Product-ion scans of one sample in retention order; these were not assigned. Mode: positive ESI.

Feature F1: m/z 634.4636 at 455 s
peak_mz = np.array([85.1031,89.0618,121.0640,133.0888,147.0830,165.0934,177.1165,209.1285,247.2090,248.2130,291.2381,292.2401,335.2675,336.2707,491.2888,617.4396,618.4388,634.4590])
relInt = np.array([10,37,9,91,18,30,45,13,93,11,100,21,19,9,13,30,12,50])

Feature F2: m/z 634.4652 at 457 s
peak_mz = np.array([71.0884,89.0618,121.0676,133.0888,147.0840,165.0927,177.1162,209.1211,221.1426,247.2095,248.2137,273.2266,291.2368,292.2399,335.2651,491.2974,617.4374,634.4604])
relInt = np.array([9,30,18,61,17,24,36,15,11,78,12,9,100,20,11,20,40,26])

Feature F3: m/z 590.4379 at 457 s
peak_mz = np.array([85.1027,89.0614,121.0657,133.0880,147.0823,165.0938,177.1152,209.1190,221.1443,247.2110,248.2088,291.2376,292.2403,335.2631,447.2699,573.4123,574.4122,590.4346])
relInt = np.array([10,34,31,78,16,40,41,18,12,100,15,97,20,14,26,32,16,15])

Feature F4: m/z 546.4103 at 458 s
peak_mz = np.array([89.0622,121.0649,133.0879,147.0839,149.0999,165.0933,166.0985,177.1158,209.1207,247.2094,248.2135,291.2372,292.2421,335.2673,403.2409,529.3796,530.3923,546.4113])
relInt = np.array([38,33,70,17,13,21,9,27,10,100,20,73,21,12,38,27,13,10])

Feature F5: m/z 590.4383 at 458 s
peak_mz = np.array([89.0617,121.0674,133.0890,147.0826,165.0942,177.1160,209.1224,221.1446,247.2101,248.2151,273.2251,291.2372,292.2419,447.2680,448.2697,573.4090,574.4106,590.4332])
relInt = np.array([40,23,81,15,34,35,14,7,100,19,8,90,21,23,9,34,11,14])

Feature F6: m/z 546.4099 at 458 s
peak_mz = np.array([89.0613,121.0659,133.0878,147.0826,165.0944,177.1168,209.1208,221.1429,247.2107,248.2148,291.2367,292.2407,315.1912,335.2641,403.2391,404.2416,529.3831,530.3848])
relInt = np.array([42,45,100,30,49,26,21,11,93,24,99,26,11,9,32,9,32,11])

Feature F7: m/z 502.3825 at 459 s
peak_mz = np.array([71.0886,85.1028,89.0606,121.0678,133.0880,147.0831,165.0940,177.1145,191.1058,209.1184,247.2126,248.2132,291.2348,292.2429,359.2133,365.1121,485.3599,486.3675])
relInt = np.array([13,13,24,75,100,24,84,33,11,23,87,17,92,16,59,11,16,13])

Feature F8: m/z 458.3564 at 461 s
peak_mz = np.array([89.0612,121.0674,133.0879,147.0830,149.0984,163.1156,165.0935,177.1171,209.1198,247.2084,248.2133,291.2354,315.1860,316.1842,337.1706,339.2249,345.2441,441.3229])
relInt = np.array([23,86,49,30,17,24,100,25,23,73,20,44,97,15,15,23,24,18])

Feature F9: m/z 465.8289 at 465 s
peak_mz = np.array([89.0614,133.0881,144.0792,177.1164,463.3097,464.3115])
relInt = np.array([12,7,6,6,100,40])

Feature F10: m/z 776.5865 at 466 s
peak_mz = np.array([89.0617,133.0873,169.2006,177.1156,184.0770,185.0817,759.5556,776.5859])
relInt = np.array([8,15,6,9,100,4,6,11])

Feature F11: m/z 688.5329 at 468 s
peak_mz = np.array([89.0613,127.1507,133.0881,134.0906,169.1983,177.1137,213.2238,221.1435,257.2530,265.1692,301.2842,671.4905,672.5143,688.5335])
relInt = np.array([37,12,100,8,19,27,12,10,9,7,8,13,9,24])

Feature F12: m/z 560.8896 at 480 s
peak_mz = np.array([89.0616,133.0875,144.0794,165.0981,177.1153,221.1432])
relInt = np.array([39,100,41,19,64,18])

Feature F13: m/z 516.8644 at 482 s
peak_mz = np.array([87.0463,89.0616,124.0847,133.0895,144.0790,177.1114,221.1402,333.1952])
relInt = np.array([24,27,26,100,31,61,23,36])

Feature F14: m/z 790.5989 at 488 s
peak_mz = np.array([89.0612,127.1509,133.0891,177.1154,183.2110,184.0768,221.1420,271.2653,591.3714,605.5648,606.5648,773.5699,790.6054])
relInt = np.array([22,10,57,35,15,100,8,9,8,18,11,13,44])

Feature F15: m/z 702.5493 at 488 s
peak_mz = np.array([89.0614,117.0944,133.0878,134.0924,177.1151,178.1219,183.2123,221.1438,265.1635,503.3243,685.5227,686.5302,702.5451])
relInt = np.array([71,16,100,16,93,12,12,19,12,13,47,22,77])

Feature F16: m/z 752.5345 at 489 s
peak_mz = np.array([184.0774,752.5331])
relInt = np.array([9,100])

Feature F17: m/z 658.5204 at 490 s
peak_mz = np.array([89.0609,131.0749,133.0875,134.0922,177.1147,183.2139,271.2607,459.2914,641.4955,642.4934,658.5239])
relInt = np.array([45,15,100,10,68,15,11,19,39,10,33])

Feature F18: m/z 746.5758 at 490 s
peak_mz = np.array([89.0624,133.0897,177.1185,184.0756,185.0779,308.2991])
relInt = np.array([10,13,10,100,12,7])

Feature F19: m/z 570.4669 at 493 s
peak_mz = np.array([71.0893,89.0618,133.0868,177.1141,183.2151,271.2654,371.2263,553.4336])
relInt = np.array([9,43,100,50,15,11,19,30])

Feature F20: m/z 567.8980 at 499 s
peak_mz = np.array([89.0621,133.0878,144.0793,166.0922,177.1155,333.1992])
relInt = np.array([42,100,55,33,47,20])

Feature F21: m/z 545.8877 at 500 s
peak_mz = np.array([89.0612,124.0834,133.0879,144.0801,166.0928,177.1137,188.1068,221.1467,333.1967,377.2192])
relInt = np.array([62,33,100,38,66,81,28,38,48,40])

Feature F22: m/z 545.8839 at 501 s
peak_mz = np.array([89.0600,133.0880,166.0904,177.1144])
relInt = np.array([53,100,43,73])

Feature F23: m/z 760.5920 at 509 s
peak_mz = np.array([89.0610,133.0888,177.1149,184.0757,185.0758,743.5661,760.5890])
relInt = np.array([9,14,8,100,6,4,14])

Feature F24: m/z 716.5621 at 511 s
peak_mz = np.array([89.0611,113.1353,117.0933,127.1492,131.0707,133.0876,141.1654,177.1136,184.0762,197.2291,221.1461,282.2859,285.2812,573.4975,577.5283,699.5396,700.5252,716.5591])
relInt = np.array([34,10,9,7,6,51,7,21,100,12,8,13,12,10,10,15,7,18])

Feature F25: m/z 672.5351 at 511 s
peak_mz = np.array([89.0616,127.1534,133.0879,177.1165,178.1171,197.2233,239.1518,241.2663,285.2809,459.2812,575.5280,655.4629,655.5139,656.5128,672.5350])
relInt = np.array([34,13,100,44,12,12,13,13,12,25,13,16,25,23,37])

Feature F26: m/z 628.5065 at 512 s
peak_mz = np.array([89.0609,133.0875,177.1143,178.1190,285.2784,329.3129,415.2628,611.4769,612.4896,625.0438,628.5034])
relInt = np.array([97,100,66,25,19,18,33,28,31,19,31])

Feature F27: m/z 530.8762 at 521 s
peak_mz = np.array([89.0624,133.0871,177.1108])
relInt = np.array([64,100,35])

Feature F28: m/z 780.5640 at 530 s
peak_mz = np.array([184.0749,185.0794,780.5613])
relInt = np.array([100,5,17])

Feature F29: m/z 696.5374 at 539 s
peak_mz = np.array([133.0912,309.2829,310.2881,311.2916,599.5037,696.5377])
relInt = np.array([6,100,23,4,6,5])

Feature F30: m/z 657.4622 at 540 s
peak_mz = np.array([310.2901,311.2916,657.4634])
relInt = np.array([2,3,100])

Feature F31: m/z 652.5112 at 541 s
peak_mz = np.array([309.2835,310.2843,365.1226])
relInt = np.array([100,18,4])

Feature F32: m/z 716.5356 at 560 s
peak_mz = np.array([97.0998,184.0740,239.2401,264.2422,282.2819,307.2812,313.2740,573.4958,575.5098,576.5184,577.5157])
relInt = np.array([4,100,7,4,11,5,4,4,92,33,13])

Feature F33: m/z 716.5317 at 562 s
peak_mz = np.array([184.0759,239.2390,263.2408,573.4938,575.5089,576.5131,577.5200])
relInt = np.array([44,6,4,5,100,34,13])

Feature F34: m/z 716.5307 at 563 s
peak_mz = np.array([95.0878,184.0743,239.2383,263.2391,282.2829,306.2843,313.2775,575.5102,576.5137,577.5231])
relInt = np.array([4,38,7,5,4,6,5,100,46,13])

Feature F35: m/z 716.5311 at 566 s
peak_mz = np.array([184.0749,239.2395,263.2388,306.2848,575.5096,576.5127,577.5183])
relInt = np.array([11,6,5,5,100,45,8])

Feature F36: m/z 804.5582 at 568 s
peak_mz = np.array([146.9831,164.9929,184.0755,185.0787,263.2403,307.2660,465.2490,599.5072,600.5164,601.5150,621.4901,622.4949,623.5007,660.6028,745.4872,746.4882,747.4951,804.5627])
relInt = np.array([78,7,46,5,4,4,7,23,10,5,66,30,8,3,55,33,6,100])

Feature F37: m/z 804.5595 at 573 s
peak_mz = np.array([86.0973,146.9830,164.9916,184.0748,263.2397,465.2398,524.3107,599.5120,600.5092,621.4931,622.4949,623.5060,745.4866,746.4913,747.4935,804.5603])
relInt = np.array([7,83,6,14,6,6,3,27,13,70,34,5,60,32,7,100])

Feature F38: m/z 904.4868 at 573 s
peak_mz = np.array([284.0052,303.9849,305.9826,306.9856,307.9781,599.5067,601.5159,904.4850])
relInt = np.array([4,6,100,20,4,5,4,58])

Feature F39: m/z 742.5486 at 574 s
peak_mz = np.array([120.9671,184.0750,263.2394,306.2805,307.2875,308.3000,337.2768,576.5190,598.5002,599.5106,601.5238,602.5280,603.5430,739.5131])
relInt = np.array([5,100,5,13,5,6,7,4,6,11,97,43,17,5])

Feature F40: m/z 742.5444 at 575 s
peak_mz = np.array([95.0878,123.1190,184.0755,263.2443,265.2529,306.2824,308.2956,339.2911,599.5093,600.5106,601.5256,602.5282,603.5378,739.5122])
relInt = np.array([5,5,97,6,5,15,9,5,7,5,100,50,15,6])

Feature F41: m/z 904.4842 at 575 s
peak_mz = np.array([283.9984,303.9885,305.9824,306.9827,307.9865,599.5105,738.5189,904.4833])
relInt = np.array([5,7,100,25,7,6,4,57])

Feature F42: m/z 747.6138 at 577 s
peak_mz = np.array([184.0749,185.0791,308.2964,602.5201,603.5317,604.5453,747.6161])
relInt = np.array([100,7,6,5,13,4,5])

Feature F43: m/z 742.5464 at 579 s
peak_mz = np.array([135.1172,184.0745,263.2395,265.2552,306.2813,308.2987,599.5085,601.5242,602.5280,603.5385])
relInt = np.array([5,62,6,8,8,5,5,100,45,10])

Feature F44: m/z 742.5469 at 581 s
peak_mz = np.array([184.0747,263.2406,265.2548,306.2828,308.2990,339.2952,599.5050,601.5253,602.5270,603.5335])
relInt = np.array([55,6,6,9,6,4,7,100,45,11])

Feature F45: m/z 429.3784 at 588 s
peak_mz = np.array([109.1023,149.0968,163.1095,164.0839,165.0929,166.0918,177.0920,191.1091,205.1233,233.1522,429.3758])
relInt = np.array([4,8,12,15,100,6,18,16,17,5,14])

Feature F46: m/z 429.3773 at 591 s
peak_mz = np.array([109.1002,136.0896,137.0960,149.1015,163.1131,164.0837,165.0915,166.0945,177.0934,187.1124,191.1080,201.1295,205.1247,219.1386,429.3753])
relInt = np.array([5,6,4,4,11,15,100,7,14,5,18,5,21,6,19])

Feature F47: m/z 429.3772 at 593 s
peak_mz = np.array([135.0814,137.0981,149.0949,163.1146,164.0847,165.0931,166.0937,175.1142,177.0920,191.1070,205.1248,219.1400,233.1544,429.3755])
relInt = np.array([6,5,10,12,9,100,8,6,15,14,17,9,5,12])

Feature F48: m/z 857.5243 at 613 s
peak_mz = np.array([184.0742,283.0204,284.0201,575.5090,576.5109,577.5191,597.4877,857.5246])
relInt = np.array([15,100,6,22,13,6,5,28])

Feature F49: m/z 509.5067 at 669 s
peak_mz = np.array([226.2177,253.2634,254.2495,255.2534,271.2753,281.2989,282.2814,283.2830,299.3059,310.3091,509.5059])
relInt = np.array([6,16,100,20,13,13,86,18,16,9,4])

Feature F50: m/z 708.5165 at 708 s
peak_mz = np.array([439.2036,495.2260,495.2699,496.2690,497.2748,551.3295,552.3377,553.3426,607.3940,608.3973,663.4567,664.4562,665.4643,705.4969,706.4839])
relInt = np.array([18,14,66,22,8,98,28,7,100,47,72,41,17,5,6])

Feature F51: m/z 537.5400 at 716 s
peak_mz = np.array([281.2967,282.2813,283.2846,299.3063,300.3113])
relInt = np.array([15,100,21,21,6])

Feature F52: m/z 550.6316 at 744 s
peak_mz = np.array([115.9665,550.6299])
relInt = np.array([5,100])

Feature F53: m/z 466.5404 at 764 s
peak_mz = np.array([465.2326,466.5362])
relInt = np.array([4,100])

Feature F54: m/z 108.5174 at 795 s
peak_mz = np.array([57.9376,87.0044,90.9477,96.0100,97.0103,98.9625,99.9486,101.9491,102.9569,106.0134])
relInt = np.array([87,37,59,21,59,31,100,35,24,25])

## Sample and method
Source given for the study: food metagenome
Mass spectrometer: maXis
Preparation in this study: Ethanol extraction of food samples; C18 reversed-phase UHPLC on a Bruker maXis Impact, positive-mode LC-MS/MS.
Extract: ethanol
Material: Formula (go max)
Food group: Infant_formula_NFS
Method: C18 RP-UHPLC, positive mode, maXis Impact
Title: GFOP - Food - Plate15 grain
Accession: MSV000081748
